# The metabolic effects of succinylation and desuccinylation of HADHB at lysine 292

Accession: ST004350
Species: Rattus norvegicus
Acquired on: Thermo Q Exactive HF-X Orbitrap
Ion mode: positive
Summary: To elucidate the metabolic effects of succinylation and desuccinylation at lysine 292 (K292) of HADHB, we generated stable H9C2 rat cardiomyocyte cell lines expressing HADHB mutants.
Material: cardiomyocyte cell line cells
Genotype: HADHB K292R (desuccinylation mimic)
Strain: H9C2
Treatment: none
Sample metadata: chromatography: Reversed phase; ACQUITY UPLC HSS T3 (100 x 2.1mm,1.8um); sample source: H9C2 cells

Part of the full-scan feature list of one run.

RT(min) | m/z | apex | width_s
5.22 | 592.221 | 3.4e6 | 8
5.22 | 486.329 | 1.5e6 | 4
5.22 | 203.128 | 9.1e5 | 3
5.22 | 734.560 | 9.0e5 | 9
5.23 | 260.168 | 1.9e6 | 3
5.23 | 258.206 | 1.0e6 | 16
5.23 | 153.091 | 9.0e5 | 22
5.23 | 233.154 | 8.4e5 | 19
5.24 | 195.138 | 8.9e6 | 13
5.24 | 179.063 | 7.1e6 | 4
5.24 | 452.190 | 5.9e6 | 4
5.24 | 216.160 | 3.2e6 | 4
5.24 | 235.131 | 3.0e6 | 13
5.24 | 83.066 | 1.4e6 | 16
5.24 | 137.096 | 1.2e6 | 43
5.24 | 359.291 | 1.2e6 | 9
5.24 | 139.076 | 1.1e6 | 21
5.24 | 260.258 | 1.1e6 | 3
5.24 | 298.273 | 9.7e5 | 7
5.24 | 280.136 | 8.8e5 | 7
5.25 | 230.175 | 2.2e6 | 6
5.25 | 542.235 | 2.2e6 | 6
5.25 | 213.149 | 1.8e6 | 4
5.25 | 198.017 | 1.8e6 | 63
5.25 | 648.209 | 1.3e6 | 4
5.27 | 180.138 | 2.7e6 | 4
5.27 | 338.143 | 2.4e6 | 8
5.27 | 285.204 | 1.3e6 | 13
5.27 | 263.222 | 1.2e6 | 13
5.28 | 195.065 | 3.3e6 | 10
5.28 | 294.174 | 3.3e6 | 3
5.28 | 611.183 | 1.3e6 | 28
5.28 | 279.217 | 1.2e6 | 8
5.28 | 81.053 | 8.7e5 | 32
5.29 | 219.101 | 4.7e6 | 4
5.29 | 232.190 | 3.9e6 | 4
5.29 | 253.161 | 2.7e6 | 6
5.29 | 563.711 | 1.1e6 | 10
5.30 | 340.195 | 7.0e6 | 11
5.30 | 559.235 | 3.5e6 | 4
